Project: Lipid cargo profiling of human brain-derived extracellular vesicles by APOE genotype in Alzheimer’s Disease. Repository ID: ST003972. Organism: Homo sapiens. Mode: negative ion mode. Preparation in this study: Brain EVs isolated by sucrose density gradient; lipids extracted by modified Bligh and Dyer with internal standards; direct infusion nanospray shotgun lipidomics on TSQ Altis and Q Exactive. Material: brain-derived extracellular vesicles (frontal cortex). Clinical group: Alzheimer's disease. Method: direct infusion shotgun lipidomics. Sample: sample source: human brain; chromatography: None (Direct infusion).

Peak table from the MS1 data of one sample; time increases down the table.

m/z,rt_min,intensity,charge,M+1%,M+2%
822.951,1.61,8.3e4,-,-,-
684.609,1.61,8.2e4,-,-,-
629.548,1.61,7.8e4,-,-,-
806.956,1.61,7.4e4,-,-,-
684.590,1.61,7.3e4,-,-,-
670.463,1.64,7.7e4,-,-,-
878.606,1.65,8.1e4,-,-,-
863.661,1.66,1.1e5,-,-,-
738.504,1.66,9.7e4,-,-,-
706.962,1.66,8.4e4,-,-,-
886.893,1.66,7.4e4,-,-,-
754.857,1.66,6.9e4,-,-,-
588.977,1.66,6.7e4,-,-,-
829.636,1.66,6.4e4,-,-,-
619.385,1.66,5.5e4,-,-,-
778.578,1.67,1.2e5,-,-,-
948.848,1.67,8.9e4,-,-,-
762.524,1.67,8.1e4,-,-,-
954.931,1.67,8.0e4,-,-,-
922.945,1.67,7.1e4,-,-,-
941.808,1.67,6.2e4,-,-,-
649.374,1.67,1.2e5,-,-,-
707.433,1.67,1.1e5,-,-,-
627.958,1.67,1.0e5,-,-,-
861.947,1.67,1.0e5,-,-,-
800.870,1.67,9.2e4,-,-,-
974.835,1.67,9.0e4,-,-,-
819.952,1.67,8.9e4,-,-,-
908.928,1.67,8.1e4,-,-,-
589.374,1.67,6.8e4,-,-,-
673.397,1.67,6.7e4,-,-,-
587.974,1.67,6.6e4,-,-,-
785.556,1.67,6.3e4,-,-,-
770.939,1.67,6.0e4,-,-,-
925.929,1.67,5.4e4,-,-,-
849.850,1.68,1.2e5,-,-,-
570.870,1.68,1.2e5,-,-,-
595.441,1.68,1.1e5,-,-,-
866.594,1.68,1.1e5,-,-,-
573.292,1.68,1.1e5,-,-,-
820.566,1.68,1.1e5,-,-,-
767.567,1.68,1.1e5,-,-,-
932.653,1.68,1.0e5,-,-,-
565.440,1.68,1.0e5,-,-,-
746.545,1.68,9.7e4,-,-,-
968.948,1.68,9.7e4,-,-,-
808.952,1.68,9.0e4,-,-,-
608.980,1.68,9.0e4,-,-,-
753.959,1.68,8.9e4,-,-,-
563.337,1.68,8.3e4,-,-,-
802.562,1.68,8.3e4,-,-,-
554.956,1.68,8.3e4,-,-,-
637.301,1.68,8.1e4,-,-,-
559.277,1.68,7.8e4,-,-,-
652.971,1.68,7.7e4,-,-,-
893.938,1.68,7.3e4,-,-,-
638.955,1.68,7.2e4,-,-,-
970.881,1.68,6.6e4,-,-,-
601.499,1.68,6.1e4,-,-,-
647.431,1.68,5.9e4,-,-,-
852.888,1.68,5.7e4,-,-,-
578.276,1.68,5.6e4,-,-,-
892.536,1.68,5.3e4,-,-,-
920.947,1.68,5.3e4,-,-,-
888.672,1.68,5.2e4,-,-,-
725.940,1.69,1.2e5,-,-,-
577.313,1.69,1.2e5,-,-,-
775.938,1.69,1.1e5,-,-,-
958.925,1.69,1.1e5,-,-,-
675.463,1.69,1.1e5,-,-,-
606.891,1.69,1.0e5,-,-,-
870.853,1.69,1.0e5,-,-,-
752.964,1.69,8.5e4,-,-,-
868.840,1.69,8.3e4,-,-,-
677.955,1.69,8.2e4,-,-,-
553.971,1.69,8.0e4,-,-,-
575.949,1.69,7.9e4,-,-,-
733.522,1.69,7.6e4,-,-,-
756.959,1.69,7.5e4,-,-,-
606.984,1.69,7.0e4,-,-,-
564.377,1.69,6.9e4,-,-,-
633.416,1.69,6.6e4,-,-,-
976.934,1.69,6.6e4,-,-,-
646.959,1.69,6.3e4,-,-,-
604.953,1.69,6.3e4,-,-,-
673.483,1.69,6.2e4,-,-,-
725.998,1.69,5.5e4,-,-,-
747.500,1.70,5.3e4,-,-,-
886.610,1.72,7.7e4,3,147,-
866.861,1.72,6.6e4,-,-,-
603.515,1.73,1.2e5,-,-,-
576.319,1.73,1.2e5,-,-,-
863.568,1.73,1.2e5,-,-,-
654.966,1.73,1.2e5,-,-,-
858.931,1.73,1.2e5,-,-,-
640.950,1.73,1.2e5,-,-,-
686.955,1.73,1.2e5,-,-,-
709.946,1.73,1.2e5,-,-,-
621.342,1.73,1.1e5,-,-,-
918.638,1.73,1.1e5,1,53,-
